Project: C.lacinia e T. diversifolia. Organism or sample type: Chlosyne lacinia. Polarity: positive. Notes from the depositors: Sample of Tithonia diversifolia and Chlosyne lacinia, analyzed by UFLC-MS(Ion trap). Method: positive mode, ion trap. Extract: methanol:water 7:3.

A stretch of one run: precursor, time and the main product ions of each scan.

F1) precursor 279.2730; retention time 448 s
149.1217 100
173.2197 6
191.0060 5
201.1139 6
205.1564 51
219.1977 44
238.0231 5

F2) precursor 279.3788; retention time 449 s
149.1299 94
191.0922 5
201.1468 12
205.1380 44
219.1092 100
226.2108 5
233.2070 8

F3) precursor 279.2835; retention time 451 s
149.1176 99
159.1365 5
201.0970 12
204.8352 11
205.1653 37
219.1137 100

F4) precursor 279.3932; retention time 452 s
149.1349 100
151.9623 5
191.2002 4
201.1759 6
205.1257 28
219.1656 85
260.9665 4

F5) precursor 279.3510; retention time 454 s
149.1753 85
201.2182 8
205.1304 50
219.1171 100
261.1828 7

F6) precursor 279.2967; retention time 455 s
149.0970 100
191.1974 11
205.0852 45
219.1444 41

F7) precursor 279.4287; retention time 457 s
149.1486 100
201.1306 15
205.1790 34
219.1418 59

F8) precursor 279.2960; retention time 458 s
149.1030 96
201.1344 14
205.1848 36
219.1188 100
223.2560 4
261.2667 4

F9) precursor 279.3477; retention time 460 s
149.1216 100
201.0895 16
205.1015 44
219.1104 61
261.2084 5

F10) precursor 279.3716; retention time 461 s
149.1290 100
201.1189 10
205.1521 53
219.1407 89
222.9597 5
223.2050 4

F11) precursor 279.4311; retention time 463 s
149.1291 100
201.1183 26
205.1293 48
219.1256 100
220.1798 5
261.0858 7

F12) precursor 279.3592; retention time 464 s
145.1482 5
149.1245 100
201.1233 6
203.0230 4
205.1061 59
219.1277 74
223.1717 7
260.1485 5
264.2733 4

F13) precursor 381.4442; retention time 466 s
161.1840 11
163.2092 13
169.2198 18
173.2104 10
181.1294 20
190.2106 9
197.1384 47
199.2338 13
201.1588 12
205.1912 10
215.1958 56
225.1741 34
233.2091 23
243.1652 100
261.1628 47
275.1876 27
279.2059 7
293.1810 11

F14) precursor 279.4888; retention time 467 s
149.0916 75
173.1480 4
191.0955 6
201.1110 31
205.0874 46
219.1521 100

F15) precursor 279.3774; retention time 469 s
149.1225 84
167.0839 7
201.1604 22
205.1242 44
219.1405 100

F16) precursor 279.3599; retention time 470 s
149.1124 100
152.1795 4
201.1598 8
205.1668 38
215.1796 4
219.1522 84
223.1885 5

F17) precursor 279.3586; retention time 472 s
149.1207 100
201.1173 10
204.2600 4
205.1546 41
219.1363 84
223.1350 6
251.2419 5

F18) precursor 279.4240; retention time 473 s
149.1072 100
201.1503 8
205.1330 43
219.1500 79
233.1284 4

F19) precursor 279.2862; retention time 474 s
149.0946 100
163.0987 5
172.1172 5
191.2055 7
201.0563 20
205.1293 96
219.1527 77

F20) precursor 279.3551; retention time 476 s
149.1250 100
201.1238 9
205.1305 36
219.1453 80
261.1794 8

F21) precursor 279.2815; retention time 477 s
149.0973 100
201.0928 19
205.1099 46
219.1236 64
223.1197 4
261.1115 4

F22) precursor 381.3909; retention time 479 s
157.1360 12
163.0778 11
173.1386 15
179.1876 10
181.1499 29
187.2289 13
197.1841 33
199.2316 12
201.1559 34
203.1241 10
215.1872 59
225.1454 36
243.1361 100
261.1833 65
275.2426 55
279.1587 11
293.2658 22
363.3377 12

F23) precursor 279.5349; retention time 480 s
149.1347 68
191.0901 4
201.1365 19
205.1343 66
219.1195 100

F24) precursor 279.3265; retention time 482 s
149.1359 100
201.1071 17
205.1080 41
219.1554 62
223.1227 5

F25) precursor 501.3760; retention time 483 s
387.3672 5
397.1423 52
398.2493 7
401.1500 7
414.3134 10
415.1813 98
416.2246 16
430.1911 100
431.2263 20
432.2014 99
433.2123 11
458.1255 20
459.2199 5
483.1922 57
484.1825 52
485.2261 23

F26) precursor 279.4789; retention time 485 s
149.1226 100
197.1216 5
201.1589 12
205.1228 41
219.1461 53
220.1144 5
222.8416 4
223.1124 5

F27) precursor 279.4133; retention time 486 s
149.1356 100
191.1483 6
201.0927 8
205.0992 27
219.1299 70
261.2084 5

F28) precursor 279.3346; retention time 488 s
149.1217 100
201.1178 20
205.1559 38
219.1261 82
223.1773 5

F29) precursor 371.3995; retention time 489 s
129.1689 100
147.1449 41
240.9929 11
241.2360 15
259.2509 35
355.1481 9

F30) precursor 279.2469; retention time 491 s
149.1212 100
191.1228 4
201.1163 9
205.0518 49
207.1482 7
217.0546 4
219.1312 69
250.3046 5
261.1676 6

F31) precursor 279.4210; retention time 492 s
149.1327 100
167.0792 7
190.9964 5
201.1043 15
205.1011 61
219.1649 84

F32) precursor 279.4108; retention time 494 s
149.1230 100
201.1122 16
205.1013 31
219.1441 79

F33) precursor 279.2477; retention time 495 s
149.1180 100
191.1589 5
201.1786 15
205.1323 33
219.1428 75

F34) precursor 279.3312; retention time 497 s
149.1093 100
201.1363 5
205.1833 32
219.1559 77
261.2811 4

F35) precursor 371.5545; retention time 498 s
129.1712 100
147.1612 73
241.2121 29
259.2249 44
355.1178 11

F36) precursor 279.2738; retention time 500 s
149.1350 100
191.0804 4
201.1302 16
205.1398 32
219.1082 71

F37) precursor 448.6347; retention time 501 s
135.1732 100
145.1228 4
173.1530 14
191.1667 15
199.1795 8
209.1626 82
210.1766 10
404.3316 12

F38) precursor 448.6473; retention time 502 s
135.1815 100
145.1868 6
173.1522 7
191.2098 26
209.2286 80
404.3462 9

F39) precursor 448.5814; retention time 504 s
168.0228 4
173.1808 39
191.2287 41
209.2240 100
210.0855 7
220.2111 5
404.2818 13
405.3359 8

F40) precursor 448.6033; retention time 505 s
135.1523 100
145.1433 11
173.1816 38
191.1524 28
209.1626 79
221.2105 5
290.1170 4
293.3047 6
299.2109 5
386.3669 5
404.2699 17
405.3395 8

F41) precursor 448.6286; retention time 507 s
135.1797 100
147.1637 7
173.1757 26
174.2105 5
191.1312 16
209.1838 76
210.2323 5
404.2850 8
405.2436 5

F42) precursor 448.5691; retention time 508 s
154.1478 20
173.1562 100
191.2074 36
209.2064 89
404.3716 6

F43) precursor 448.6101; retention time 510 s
135.1811 100
173.1348 29
191.1752 14
209.2318 80
210.2068 12
404.3387 10
412.3358 4

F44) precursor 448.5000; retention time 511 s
130.1479 7
135.1663 83
136.1172 5
191.2061 21
207.0234 4
209.1790 100
232.1485 4
315.3042 5
348.2121 7
373.2731 9
404.3607 28
416.7106 6

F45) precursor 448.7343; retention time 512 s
135.1781 100
191.1938 17
209.1987 85
210.1656 6
240.2109 4
405.3355 5
432.1481 6

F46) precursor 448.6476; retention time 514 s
136.1320 20
173.1687 40
191.9620 7
209.2176 100
210.1517 11
240.2106 5
404.4060 21

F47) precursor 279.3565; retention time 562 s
149.1335 100
167.1159 9
191.1062 6
201.1763 13
205.0620 37
205.2226 6
219.1023 40
219.2234 4
223.1171 7

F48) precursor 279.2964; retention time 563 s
149.1334 100
201.1137 12
205.1548 40
219.1276 79

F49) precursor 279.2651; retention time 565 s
149.0898 100
201.1230 14
205.1643 44
219.1239 97
261.1299 4

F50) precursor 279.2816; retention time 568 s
149.1098 100
201.1006 8
205.1194 39
219.1106 85
221.0232 4

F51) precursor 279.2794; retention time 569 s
149.1216 100
201.0733 15
205.1081 56
219.1317 66
223.1771 5

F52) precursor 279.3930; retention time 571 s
149.1487 100
167.0099 5
201.0675 10
205.1047 52
219.1392 99
233.2343 5

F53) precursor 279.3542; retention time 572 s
149.1139 100
159.1795 5
201.1732 16
205.1162 31
219.1380 71
223.1749 4

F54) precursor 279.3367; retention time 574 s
149.1278 100
201.0578 19
201.2299 5
205.1386 43
219.1520 98
223.2107 8

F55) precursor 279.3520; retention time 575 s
149.1271 90
191.0002 5
201.1155 17
205.1444 42
219.1247 100
223.1754 8

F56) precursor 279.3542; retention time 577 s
149.1183 100
191.1986 5
201.1450 29
205.1394 59
219.1407 92

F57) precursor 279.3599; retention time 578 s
149.1351 100
190.8981 4
201.0950 17
205.1282 62
219.1079 78
223.1988 13
233.2266 5
262.1794 6

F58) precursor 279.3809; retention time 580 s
149.1505 89
191.0546 4
201.1222 14
205.1339 34
219.1419 100
222.9651 4

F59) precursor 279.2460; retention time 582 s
149.1115 91
191.1859 8
201.0945 21
205.1341 61
219.1268 100
261.1542 4

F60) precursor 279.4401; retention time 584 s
149.1520 100
201.1312 11
205.1070 25
219.1414 47
223.0622 8
261.2491 7

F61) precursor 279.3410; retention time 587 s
149.1439 100
201.1357 19
205.1252 35
219.1378 82

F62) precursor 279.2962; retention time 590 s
149.1155 100
201.1034 22
205.1359 43
219.1356 85
223.1377 9

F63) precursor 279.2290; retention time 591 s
149.1256 100
167.0606 6
201.1173 13
205.1031 37
219.1557 60

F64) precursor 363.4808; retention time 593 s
209.2246 21
221.2681 13
223.2372 15
239.2727 17
241.1846 15
249.2217 18
251.2431 17
253.2236 14
263.2502 14
267.2407 47
279.2715 25
281.2065 40
291.2741 35
297.2511 32
309.2573 68
315.2866 13
327.2577 100
345.2493 58

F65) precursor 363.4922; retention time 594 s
187.1951 18
195.1493 14
209.2139 18
223.1804 19
241.1593 14
249.2169 26
251.2030 16
263.2000 24
267.2826 67
269.1950 13
273.2485 13
279.2669 31
281.2565 42
291.2766 19
297.2542 35
309.2503 97
327.2585 100
345.2964 31

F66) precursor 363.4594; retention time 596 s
207.2253 7
209.2647 8
235.2695 8
241.2309 8
243.2515 9
249.2566 20
251.2276 8
263.1743 8
267.2458 24
269.2726 13
279.1932 7
281.2729 25
291.2904 26
297.3172 22
299.2228 12
309.2594 66
327.2677 100
345.2363 26

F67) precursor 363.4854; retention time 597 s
121.1347 23
183.1976 13
213.2570 14
223.2110 26
241.2362 23
251.2380 33
257.1254 15
267.3196 57
269.2755 30
273.2399 22
279.2352 15
281.2028 25
291.2624 30
297.2446 22
309.2629 94
315.1591 18
327.2776 100
345.2751 68

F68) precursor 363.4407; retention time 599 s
155.1794 12
201.2279 11
221.2502 12
239.2645 24
241.2204 16
263.2392 25
267.2445 24
269.2650 35
273.2799 11
279.1997 15
281.2340 45
285.2089 15
291.2647 20
297.2464 18
299.2393 22
309.2466 100
327.2802 76
345.2506 41

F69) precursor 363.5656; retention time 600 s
175.1148 16
197.2086 10
223.2425 14
241.1722 16
249.2518 35
251.1906 26
253.2680 19
255.0860 15
267.2977 25
269.2381 35
279.2374 10
281.3535 16
291.2892 60
297.2892 15
309.2480 90
315.2101 18
327.2864 100
345.2560 40

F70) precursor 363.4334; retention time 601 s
121.1589 38
209.2281 26
215.2211 16
223.2766 31
227.2229 17
229.2578 18
241.2416 17
249.2189 46
267.2568 68
269.2141 33
279.2390 25
281.2454 25
291.2643 56
297.2628 65
309.2721 88
315.2661 23
327.2771 100
345.2603 49

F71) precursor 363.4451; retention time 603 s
161.1902 11
185.2403 19
201.1790 11
215.2384 19
225.1473 12
229.2730 14
237.2609 22
243.1799 12
249.2011 33
265.1913 11
267.2336 44
269.2657 24
279.2281 16
281.1417 18
297.2479 30
309.2353 100
327.2823 75
345.2685 57

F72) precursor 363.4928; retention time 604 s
161.1718 10
201.2557 15
211.2028 10
225.2165 11
241.2016 11
243.2091 10
249.2780 19
251.2674 24
263.2203 10
267.2454 63
269.2691 12
279.2355 20
281.2708 24
291.2353 48
297.2385 30
309.2625 100
327.2445 78
345.2653 47

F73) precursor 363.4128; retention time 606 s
181.1993 16
182.1794 18
209.2301 28
215.2732 24
225.0957 15
241.1547 30
249.2012 54
251.2292 30
261.2180 23
267.2691 89
269.3322 47
279.1279 25
281.2217 34
291.2165 59
297.2204 50
309.2492 74
327.2574 100
345.2963 29

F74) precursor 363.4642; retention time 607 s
215.1723 16
221.1959 13
223.2041 25
225.1840 19
241.2575 19
243.2058 18
249.2223 37
251.2768 19
267.2277 25
269.2391 20
273.3056 13
281.2827 35
291.1991 28
297.3122 34
299.3082 16
309.2439 100
327.2851 78
345.2881 46
